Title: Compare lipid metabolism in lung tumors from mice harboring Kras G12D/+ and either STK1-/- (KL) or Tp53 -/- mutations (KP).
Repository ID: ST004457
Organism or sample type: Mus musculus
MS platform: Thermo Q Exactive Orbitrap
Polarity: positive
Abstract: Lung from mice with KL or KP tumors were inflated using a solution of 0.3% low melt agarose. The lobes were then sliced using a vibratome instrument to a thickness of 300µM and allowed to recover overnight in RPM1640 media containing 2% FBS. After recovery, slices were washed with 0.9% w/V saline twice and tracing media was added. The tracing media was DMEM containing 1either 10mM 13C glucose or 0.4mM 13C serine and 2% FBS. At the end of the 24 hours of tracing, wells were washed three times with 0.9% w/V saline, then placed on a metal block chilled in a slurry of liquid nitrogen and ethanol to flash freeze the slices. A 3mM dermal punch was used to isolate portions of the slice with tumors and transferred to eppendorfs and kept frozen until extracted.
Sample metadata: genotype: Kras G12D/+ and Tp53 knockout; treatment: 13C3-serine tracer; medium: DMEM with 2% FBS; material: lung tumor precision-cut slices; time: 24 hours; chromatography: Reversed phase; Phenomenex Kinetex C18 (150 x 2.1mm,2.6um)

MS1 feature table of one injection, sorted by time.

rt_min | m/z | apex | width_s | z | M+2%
13.40 | 825.069 | 8.6e5 | 10 | - | -
13.40 | 1648.344 | 7.1e5 | 3 | 1 | -
13.41 | 594.582 | 8.2e6 | 6 | 1 | 13
13.41 | 851.640 | 2.0e6 | 11 | - | -
13.41 | 821.733 | 1.0e6 | 8 | - | -
13.41 | 1680.342 | 9.4e5 | 8 | 1 | -
13.42 | 830.606 | 1.1e6 | 5 | - | -
13.42 | 785.652 | 7.5e5 | 6 | - | -
13.42 | 1570.270 | 7.5e5 | 8 | - | -
13.43 | 818.700 | 2.2e6 | 9 | - | -
13.43 | 898.653 | 1.1e6 | 22 | - | -
13.44 | 824.615 | 5.8e6 | 7 | 1 | 23
13.44 | 756.590 | 5.5e6 | 12 | - | -
13.44 | 1604.311 | 1.5e6 | 6 | 1 | -
13.45 | 848.651 | 3.7e6 | 7 | 1 | -
13.46 | 888.646 | 7.6e5 | 5 | - | -
13.47 | 799.639 | 1.6e6 | 12 | - | -
13.47 | 649.623 | 8.0e5 | 4 | - | -
13.47 | 757.594 | 2.6e6 | 13 | - | -
13.47 | 648.556 | 1.0e6 | 6 | - | -
13.48 | 608.624 | 1.7e6 | 4 | - | -
13.48 | 787.606 | 1.6e6 | 15 | - | -
13.48 | 802.660 | 1.4e6 | 11 | - | -
13.48 | 783.573 | 1.3e6 | 36 | 1 | -
13.48 | 644.561 | 8.4e5 | 4 | - | -
13.48 | 882.786 | 7.8e5 | 14 | - | -
13.49 | 806.608 | 4.2e6 | 9 | 1 | -
13.49 | 611.561 | 2.3e6 | 5 | 1 | -
13.49 | 626.635 | 1.8e6 | 8 | - | -
13.49 | 652.556 | 8.1e5 | 5 | - | -
13.51 | 782.606 | 6.6e6 | 6 | 1 | 11
13.51 | 664.578 | 1.4e6 | 7 | - | -
13.51 | 883.756 | 1.2e6 | 6 | - | -
13.51 | 625.559 | 1.1e6 | 4 | - | -
13.51 | 859.815 | 7.8e5 | 20 | - | -
13.51 | 880.886 | 7.2e5 | 19 | - | -
13.51 | 795.610 | 7.1e5 | 12 | - | -
13.52 | 774.601 | 8.3e6 | 7 | 1 | 12
13.52 | 758.606 | 2.4e6 | 9 | 1 | -
13.52 | 607.469 | 2.0e6 | 4 | 1 | -
13.52 | 646.598 | 1.7e6 | 5 | 1 | -
13.52 | 793.571 | 1.4e6 | 8 | - | -
13.52 | 651.553 | 1.4e6 | 4 | - | -
13.52 | 667.527 | 9.7e5 | 5 | - | -
13.52 | 931.852 | 7.8e5 | 17 | - | -
13.52 | 953.807 | 7.2e5 | 4 | - | -
13.52 | 745.594 | 7.1e5 | 13 | - | -
13.53 | 920.708 | 3.5e6 | 15 | 1 | 26
13.53 | 1160.002 | 2.9e6 | 4 | 1 | 29
13.53 | 578.513 | 2.1e6 | 8 | 1 | -
13.53 | 932.807 | 1.8e6 | 18 | 1 | -
13.53 | 589.519 | 1.1e6 | 8 | - | -
13.53 | 789.547 | 9.4e5 | 36 | - | -
13.53 | 808.613 | 7.8e5 | 6 | - | -
13.53 | 883.895 | 7.2e5 | 6 | - | -
13.54 | 527.503 | 3.8e6 | 4 | 1 | -
13.54 | 645.545 | 2.6e6 | 6 | 1 | -
13.54 | 905.798 | 1.4e6 | 13 | - | -
13.54 | 713.591 | 1.0e6 | 12 | - | -
13.54 | 718.537 | 7.4e5 | 13 | - | -
13.54 | 785.652 | 7.1e5 | 9 | - | -
13.54 | 600.519 | 7.1e5 | 6 | - | -
13.54 | 818.684 | 2.0e6 | 6 | 1 | 30
13.54 | 907.806 | 1.5e6 | 12 | 1 | -
13.54 | 624.556 | 1.5e6 | 6 | - | -
13.54 | 869.849 | 1.4e6 | 25 | 1 | 46
13.54 | 904.794 | 1.4e6 | 14 | - | -
13.54 | 549.487 | 1.3e6 | 11 | 1 | -
13.54 | 906.822 | 1.3e6 | 13 | - | -
13.54 | 625.632 | 9.4e5 | 6 | - | -
13.55 | 836.697 | 7.4e6 | 5 | 1 | 31
13.55 | 509.493 | 5.1e6 | 5 | 1 | -
13.55 | 624.628 | 1.4e6 | 4 | - | -
13.55 | 879.744 | 1.1e6 | 12 | - | -
13.55 | 976.813 | 1.0e6 | 12 | - | -
13.56 | 786.682 | 7.6e6 | 5 | 1 | 98
13.56 | 725.397 | 3.0e6 | 5 | 1 | -
13.56 | 544.530 | 1.9e6 | 5 | 1 | -
13.56 | 882.753 | 1.1e6 | 13 | - | -
13.56 | 797.652 | 9.2e5 | 7 | 1 | -
13.56 | 942.805 | 8.0e5 | 17 | - | -
13.57 | 972.800 | 3.3e6 | 15 | - | -
13.57 | 976.756 | 2.5e6 | 6 | - | -
13.57 | 906.742 | 2.5e6 | 13 | - | -
13.57 | 929.791 | 1.9e6 | 12 | 1 | -
13.57 | 913.842 | 1.8e6 | 20 | - | -
13.57 | 712.587 | 1.7e6 | 14 | - | -
13.57 | 861.823 | 1.3e6 | 22 | - | -
13.57 | 911.818 | 1.2e6 | 14 | - | -
13.57 | 875.870 | 1.1e6 | 15 | - | -
13.57 | 939.795 | 8.3e5 | 9 | - | -
13.57 | 858.678 | 7.1e5 | 4 | - | -
13.58 | 880.775 | 2.6e6 | 20 | - | -
13.58 | 756.552 | 8.6e5 | 25 | - | -
13.58 | 927.763 | 7.2e5 | 9 | - | -
13.58 | 806.569 | 7.2e5 | 14 | - | -
13.59 | 860.760 | 2.0e6 | 18 | - | -
13.59 | 642.579 | 1.3e6 | 5 | - | -
13.60 | 974.750 | 7.0e6 | 6 | 1 | -
13.61 | 902.728 | 7.1e6 | 16 | 1 | -
13.61 | 861.681 | 3.5e6 | 7 | 1 | 27
13.61 | 668.655 | 3.0e6 | 5 | 1 | 21
13.61 | 794.643 | 1.8e6 | 14 | - | -
13.61 | 1050.773 | 1.2e6 | 4 | 1 | -
13.61 | 956.738 | 1.1e6 | 4 | - | -
13.61 | 919.705 | 1.1e6 | 5 | - | -
13.61 | 579.582 | 9.5e5 | 7 | - | -
13.61 | 915.851 | 8.3e5 | 8 | - | -
13.61 | 800.616 | 7.1e6 | 8 | 1 | 18
13.61 | 850.668 | 3.9e6 | 8 | 1 | 18
13.61 | 917.700 | 3.3e6 | 15 | - | -
13.61 | 865.836 | 2.8e6 | 21 | 1 | 88
13.61 | 650.644 | 1.6e6 | 6 | - | -
13.61 | 941.802 | 1.5e6 | 12 | - | -
13.61 | 909.811 | 1.5e6 | 18 | 1 | -
13.62 | 903.811 | 7.0e6 | 23 | 1 | 35
13.62 | 881.779 | 1.7e6 | 14 | - | -
13.62 | 651.647 | 1.5e6 | 6 | - | -
13.62 | 862.825 | 1.4e6 | 18 | - | -
13.62 | 877.876 | 1.3e6 | 18 | - | -
13.62 | 652.651 | 1.1e6 | 5 | - | -
13.62 | 914.848 | 7.9e5 | 14 | - | -
13.62 | 894.684 | 7.2e5 | 8 | - | -
13.63 | 842.709 | 5.9e6 | 8 | 1 | -
13.63 | 859.757 | 5.5e6 | 17 | - | -
13.63 | 938.793 | 1.4e6 | 8 | - | -
13.63 | 834.679 | 1.1e6 | 6 | 1 | -
13.63 | 906.801 | 1.1e6 | 17 | - | -
13.63 | 795.645 | 9.8e5 | 7 | - | -
13.63 | 926.759 | 9.1e5 | 15 | - | -
13.63 | 776.559 | 7.2e5 | 6 | - | -
13.64 | 780.671 | 2.8e6 | 6 | 1 | 23
13.64 | 568.529 | 1.5e6 | 7 | - | -
13.64 | 820.663 | 8.7e5 | 8 | - | -
13.64 | 860.819 | 8.5e5 | 18 | - | -
13.64 | 821.666 | 7.7e5 | 3 | - | -
13.65 | 647.501 | 2.6e6 | 5 | 1 | -
13.65 | 848.615 | 2.3e6 | 6 | 1 | -
13.65 | 788.543 | 1.8e6 | 4 | - | -
13.66 | 595.529 | 6.2e6 | 6 | 1 | -
13.66 | 832.240 | 3.5e6 | 4 | 1 | 55
13.66 | 876.660 | 1.7e6 | 12 | - | -
13.67 | 597.601 | 4.1e6 | 5 | - | -
13.67 | 856.724 | 3.7e6 | 6 | 1 | 16
13.67 | 826.668 | 3.6e6 | 12 | 1 | 16
13.67 | 598.604 | 3.5e6 | 6 | 1 | -
13.67 | 852.744 | 1.2e6 | 15 | - | -
13.67 | 1548.335 | 1.0e6 | 5 | 1 | -
13.67 | 820.739 | 7.7e5 | 17 | - | -
13.68 | 596.597 | 6.4e6 | 6 | - | -
13.68 | 617.511 | 5.5e6 | 6 | 1 | -
13.68 | 859.726 | 3.8e6 | 7 | 1 | 21
13.68 | 610.592 | 3.2e6 | 5 | 1 | -
13.68 | 705.661 | 1.7e6 | 7 | 1 | -
13.68 | 566.550 | 1.7e6 | 6 | - | -
13.68 | 684.569 | 1.5e6 | 6 | 1 | -
13.68 | 650.626 | 1.3e6 | 5 | - | -
13.68 | 1027.777 | 7.2e5 | 4 | - | -
13.68 | 1525.347 | 7.1e5 | 3 | - | -
13.68 | 1314.201 | 2.2e6 | 4 | 1 | 40
13.68 | 863.830 | 2.1e6 | 22 | 1 | -
13.69 | 1292.220 | 3.0e6 | 5 | 1 | 48
13.69 | 879.883 | 1.2e6 | 14 | - | -
13.70 | 890.663 | 2.5e6 | 9 | 1 | -
13.70 | 877.662 | 1.0e6 | 25 | - | -
13.70 | 824.697 | 9.7e5 | 10 | 1 | -
13.70 | 759.637 | 9.0e5 | 7 | 1 | -
13.70 | 773.653 | 8.3e5 | 6 | - | -
13.71 | 874.632 | 1.9e6 | 6 | 1 | -
13.71 | 958.785 | 9.4e5 | 22 | - | -
13.72 | 820.718 | 2.1e6 | 10 | - | -
13.72 | 1526.349 | 8.2e5 | 4 | - | -
13.72 | 876.872 | 7.3e5 | 12 | - | -
13.73 | 640.624 | 5.6e6 | 6 | 1 | 12
13.73 | 825.619 | 4.2e6 | 7 | 1 | -
13.73 | 1002.774 | 1.8e6 | 8 | 1 | -
13.73 | 805.697 | 1.4e6 | 5 | - | -
13.73 | 1076.789 | 1.2e6 | 6 | 1 | 50
13.73 | 865.649 | 9.5e5 | 12 | - | -
13.73 | 1630.391 | 8.5e5 | 5 | - | -
13.73 | 962.911 | 8.1e5 | 18 | 1 | -
13.73 | 764.522 | 7.7e5 | 5 | - | -
13.74 | 837.682 | 6.5e6 | 7 | - | -
13.74 | 535.508 | 4.2e6 | 9 | 1 | -
13.74 | 670.548 | 1.3e6 | 6 | - | -
13.74 | 868.846 | 1.2e6 | 21 | - | -
13.74 | 806.569 | 8.9e5 | 21 | - | -
13.75 | 553.519 | 3.3e6 | 9 | 1 | -
13.75 | 570.545 | 2.9e6 | 8 | 1 | -
13.75 | 691.527 | 1.9e6 | 6 | 1 | -
13.75 | 881.890 | 8.5e5 | 22 | - | -
13.75 | 824.616 | 7.9e6 | 7 | - | -
13.75 | 819.713 | 7.9e6 | 9 | - | -
13.75 | 864.646 | 1.0e6 | 14 | - | -
13.76 | 916.678 | 5.2e6 | 9 | 1 | -
13.76 | 823.666 | 4.0e6 | 8 | 1 | 19
13.76 | 669.545 | 3.2e6 | 6 | - | -
13.77 | 838.685 | 5.0e6 | 7 | - | -
13.77 | 623.501 | 4.6e6 | 6 | 1 | -
13.77 | 912.783 | 2.6e6 | 25 | - | -
13.77 | 623.616 | 2.5e6 | 5 | - | -
13.77 | 651.534 | 1.8e6 | 7 | 1 | -
13.77 | 961.796 | 1.5e6 | 18 | - | -
13.77 | 1052.789 | 8.2e5 | 9 | - | -
13.78 | 668.561 | 3.1e6 | 6 | 1 | -
13.78 | 608.597 | 2.4e6 | 6 | 1 | -
13.78 | 917.732 | 1.5e6 | 8 | 1 | -
13.78 | 914.723 | 8.4e5 | 14 | - | -
13.78 | 796.621 | 7.2e5 | 15 | - | -
13.79 | 609.524 | 4.1e6 | 5 | 1 | -
13.79 | 1002.821 | 1.3e6 | 10 | - | -
13.79 | 918.684 | 7.8e5 | 8 | - | -
13.80 | 908.769 | 4.4e6 | 27 | 1 | -
13.80 | 622.613 | 3.9e6 | 8 | - | -
13.80 | 590.587 | 2.5e6 | 5 | 1 | -
13.80 | 624.620 | 1.9e6 | 7 | - | -
13.80 | 665.490 | 1.4e6 | 6 | - | -
13.80 | 744.590 | 1.1e6 | 5 | - | -
13.80 | 940.857 | 8.8e5 | 5 | - | -
13.80 | 688.621 | 8.5e5 | 6 | - | -
13.80 | 902.808 | 7.9e5 | 5 | - | -
13.80 | 700.550 | 7.7e5 | 4 | - | -
13.80 | 634.540 | 7.6e5 | 4 | - | -
13.80 | 929.757 | 7.3e5 | 16 | - | -
13.80 | 831.694 | 7.2e5 | 13 | - | -
13.80 | 776.559 | 7.1e5 | 5 | - | -
13.80 | 663.453 | 7.1e5 | 12 | - | -
13.81 | 956.863 | 8.2e6 | 33 | 1 | 28
13.81 | 911.779 | 4.7e6 | 25 | - | -
13.81 | 878.759 | 3.3e6 | 12 | 1 | -
13.81 | 876.684 | 1.7e6 | 6 | 1 | -
13.81 | 962.757 | 1.4e6 | 6 | 1 | -
13.81 | 660.557 | 1.2e6 | 8 | 1 | -
13.81 | 962.799 | 1.1e6 | 5 | - | -
13.81 | 840.720 | 1.0e6 | 5 | - | -
13.81 | 913.788 | 1.0e6 | 31 | - | -
13.81 | 849.682 | 8.5e5 | 9 | 1 | -
13.81 | 1053.793 | 8.3e5 | 6 | - | -
13.82 | 740.522 | 1.3e6 | 9 | 1 | -
13.82 | 867.719 | 8.9e5 | 12 | - | -
13.83 | 875.657 | 4.3e6 | 35 | - | -
13.83 | 838.712 | 1.6e6 | 7 | 1 | -
13.83 | 804.647 | 1.2e6 | 8 | - | -
13.84 | 826.632 | 7.8e6 | 7 | 1 | 18
13.84 | 732.590 | 2.9e6 | 7 | 1 | -
13.85 | 1028.789 | 2.0e6 | 6 | 1 | 29
13.85 | 932.863 | 1.0e6 | 20 | - | -
13.86 | 808.621 | 5.0e6 | 7 | 1 | -
13.87 | 952.804 | 6.1e6 | 20 | 1 | -
13.87 | 930.824 | 1.4e6 | 17 | - | -
13.87 | 976.765 | 1.3e6 | 5 | 1 | 93
13.87 | 885.774 | 1.0e6 | 24 | - | -
13.88 | 672.628 | 7.6e6 | 7 | 1 | 13
13.88 | 667.527 | 4.3e6 | 5 | 1 | -
13.88 | 998.808 | 3.1e6 | 16 | - | -
13.88 | 897.713 | 1.9e6 | 16 | - | -
13.88 | 910.777 | 1.1e6 | 27 | - | -
13.88 | 618.609 | 8.5e5 | 13 | - | -
13.88 | 858.792 | 7.3e5 | 15 | - | -
13.88 | 874.653 | 7.1e6 | 35 | - | -
13.88 | 654.618 | 4.6e6 | 8 | 1 | 14
13.88 | 712.587 | 1.9e6 | 7 | 1 | -
13.88 | 636.620 | 1.0e6 | 12 | - | -
13.88 | 694.610 | 9.5e5 | 3 | - | -
13.88 | 772.665 | 9.4e5 | 13 | - | -
13.88 | 738.603 | 8.9e5 | 7 | - | -
13.88 | 941.859 | 7.6e5 | 16 | - | -
13.88 | 805.651 | 7.5e5 | 6 | - | -
13.88 | 839.553 | 7.4e5 | 27 | - | -
13.89 | 772.273 | 2.9e6 | 5 | 1 | 59
13.89 | 774.637 | 2.5e6 | 8 | 1 | -
13.89 | 970.725 | 1.6e6 | 17 | - | -
13.89 | 600.506 | 1.0e6 | 16 | - | -
13.89 | 606.544 | 9.1e5 | 10 | - | -
13.90 | 954.750 | 6.6e6 | 13 | 1 | 23
13.90 | 625.516 | 6.1e6 | 5 | 1 | -
13.90 | 951.741 | 6.0e6 | 13 | 1 | -
13.90 | 585.524 | 4.6e6 | 6 | 1 | -
13.90 | 670.576 | 3.7e6 | 6 | 1 | 13
13.90 | 882.741 | 2.5e6 | 14 | - | -
13.90 | 884.810 | 2.3e6 | 16 | - | -
13.90 | 743.686 | 1.7e6 | 9 | 1 | -
13.90 | 967.715 | 1.7e6 | 13 | - | -
13.90 | 917.802 | 1.5e6 | 14 | 1 | -
13.90 | 900.647 | 1.1e6 | 5 | - | -
13.90 | 896.636 | 1.1e6 | 14 | - | -
13.90 | 916.797 | 8.4e5 | 17 | - | -
13.90 | 1001.757 | 7.4e5 | 7 | - | -
13.90 | 1731.521 | 7.4e5 | 13 | - | -
13.91 | 758.605 | 5.7e6 | 9 | - | -
13.91 | 886.816 | 2.1e6 | 15 | - | -
13.91 | 740.676 | 1.5e6 | 9 | 1 | -
13.91 | 939.855 | 1.4e6 | 17 | - | -
13.91 | 889.825 | 1.3e6 | 14 | - | -
13.91 | 611.540 | 1.3e6 | 7 | - | -
13.91 | 734.605 | 8.5e5 | 6 | - | -
13.91 | 676.550 | 7.9e5 | 5 | - | -
13.91 | 870.622 | 7.5e5 | 17 | - | -
13.91 | 762.528 | 7.5e5 | 20 | - | -
13.92 | 928.815 | 7.6e6 | 19 | 1 | -
13.92 | 643.527 | 3.5e6 | 10 | 1 | -
13.92 | 836.760 | 2.8e6 | 15 | - | -
13.92 | 621.546 | 2.3e6 | 9 | 1 | -
13.92 | 600.556 | 2.1e6 | 6 | 1 | -
13.92 | 914.792 | 2.0e6 | 14 | - | -
13.92 | 653.551 | 1.3e6 | 13 | 1 | -
13.92 | 602.513 | 1.0e6 | 13 | - | -
13.92 | 971.728 | 9.1e5 | 20 | - | -
13.92 | 831.667 | 7.8e5 | 13 | - | -
13.93 | 565.519 | 3.1e6 | 6 | 1 | -
13.93 | 932.767 | 8.6e5 | 15 | - | -
13.93 | 933.867 | 7.6e5 | 18 | - | -
13.94 | 800.697 | 2.0e6 | 4 | - | -
13.94 | 905.790 | 1.6e6 | 12 | - | -
13.94 | 962.853 | 1.0e6 | 21 | - | -
13.94 | 904.788 | 8.0e5 | 7 | - | -
13.95 | 881.738 | 7.3e6 | 15 | - | -
13.95 | 759.609 | 3.0e6 | 8 | 1 | -
13.95 | 885.813 | 3.0e6 | 16 | - | -
13.95 | 887.819 | 2.6e6 | 17 | - | -
13.95 | 599.503 | 2.1e6 | 18 | - | -
13.95 | 953.747 | 1.9e6 | 12 | - | -
13.95 | 830.663 | 1.7e6 | 13 | - | -
13.95 | 792.566 | 1.1e6 | 31 | - | -
13.95 | 802.704 | 9.9e5 | 5 | - | -
13.95 | 1733.465 | 7.2e5 | 10 | 1 | -
13.95 | 938.852 | 1.6e6 | 19 | - | -
13.95 | 968.718 | 1.1e6 | 15 | - | -
13.95 | 641.581 | 1.0e6 | 8 | - | -
13.95 | 523.508 | 7.4e5 | 6 | - | -
13.96 | 942.694 | 5.4e6 | 7 | 1 | 26
13.96 | 896.710 | 3.5e6 | 15 | - | -
13.96 | 883.806 | 3.5e6 | 14 | - | -
13.96 | 810.638 | 1.5e6 | 7 | 1 | -
13.96 | 652.551 | 1.3e6 | 7 | - | -
13.96 | 856.747 | 1.1e6 | 16 | - | -
13.96 | 898.715 | 7.6e5 | 18 | - | -
13.96 | 883.744 | 7.5e5 | 15 | - | -
13.96 | 940.857 | 7.4e5 | 10 | - | -
13.97 | 561.524 | 7.9e6 | 6 | 1 | 8
13.97 | 800.653 | 2.5e6 | 10 | 1 | -
13.97 | 882.803 | 2.0e6 | 13 | - | -
13.97 | 652.641 | 1.8e6 | 5 | - | -
13.97 | 578.512 | 1.5e6 | 13 | - | -
13.98 | 631.621 | 1.5e6 | 10 | - | -
13.98 | 888.822 | 9.4e5 | 13 | - | -
13.99 | 893.700 | 3.4e6 | 15 | - | -
13.99 | 670.611 | 1.9e6 | 5 | - | -
13.99 | 814.632 | 7.9e5 | 9 | - | -
13.99 | 1728.510 | 7.3e5 | 7 | - | -
14.00 | 616.602 | 8.1e6 | 12 | 1 | -
14.00 | 776.653 | 5.8e6 | 8 | 1 | 17
14.00 | 852.684 | 2.4e6 | 8 | - | -
14.00 | 671.614 | 1.4e6 | 5 | 1 | -
14.00 | 915.795 | 1.3e6 | 17 | - | -
14.00 | 816.805 | 9.6e5 | 6 | - | -
14.01 | 881.799 | 2.8e6 | 15 | - | -
14.01 | 825.835 | 1.3e6 | 10 | - | -
14.01 | 853.716 | 1.1e6 | 6 | 1 | -
14.02 | 970.785 | 3.6e6 | 12 | 1 | -
14.02 | 876.646 | 2.8e6 | 6 | 1 | -
14.02 | 893.731 | 1.2e6 | 8 | - | -
14.02 | 1647.374 | 1.1e6 | 5 | - | -
14.02 | 890.722 | 8.2e5 | 10 | - | -
14.02 | 688.587 | 6.5e6 | 7 | 1 | -
14.02 | 684.650 | 2.2e6 | 5 | 1 | -
14.02 | 855.743 | 1.8e6 | 16 | - | -
14.02 | 821.822 | 1.7e6 | 7 | 1 | -
14.02 | 853.687 | 1.4e6 | 13 | 1 | -
14.02 | 850.653 | 1.2e6 | 6 | 1 | -
14.02 | 729.637 | 1.1e6 | 14 | - | -
14.02 | 820.818 | 9.8e5 | 13 | - | -
14.02 | 761.625 | 8.2e5 | 8 | - | -
14.03 | 692.655 | 2.5e6 | 6 | 1 | -
14.03 | 811.790 | 1.9e6 | 10 | - | -
14.03 | 714.603 | 1.5e6 | 9 | 1 | -
14.03 | 671.561 | 1.5e6 | 5 | 1 | -
14.03 | 1624.387 | 1.3e6 | 4 | 1 | -
14.03 | 817.808 | 1.3e6 | 7 | 1 | -
14.03 | 804.765 | 1.2e6 | 9 | - | -
14.03 | 952.775 | 1.0e6 | 10 | 1 | -
14.03 | 963.856 | 9.3e5 | 16 | - | -
14.04 | 1646.371 | 1.3e6 | 4 | - | -
14.04 | 1648.376 | 1.0e6 | 5 | 1 | -
14.04 | 837.547 | 7.4e5 | 30 | - | -
14.05 | 835.758 | 8.1e6 | 16 | - | -
14.05 | 839.771 | 2.7e6 | 16 | 1 | -
14.05 | 807.776 | 2.4e6 | 10 | 1 | 99
14.05 | 728.633 | 1.9e6 | 14 | - | -
14.05 | 819.815 | 1.7e6 | 8 | - | -
14.05 | 813.795 | 1.6e6 | 8 | 1 | -
14.05 | 760.622 | 1.5e6 | 7 | - | -
14.05 | 886.858 | 1.4e6 | 16 | 1 | -
14.05 | 823.828 | 1.2e6 | 8 | 1 | -
14.05 | 611.540 | 1.1e6 | 6 | 1 | -
14.05 | 615.580 | 8.1e5 | 7 | - | -
14.05 | 827.842 | 7.8e5 | 13 | - | -
14.05 | 828.846 | 7.5e5 | 9 | - | -
14.06 | 650.645 | 4.1e6 | 5 | 1 | -
14.06 | 805.770 | 2.0e6 | 8 | 1 | -
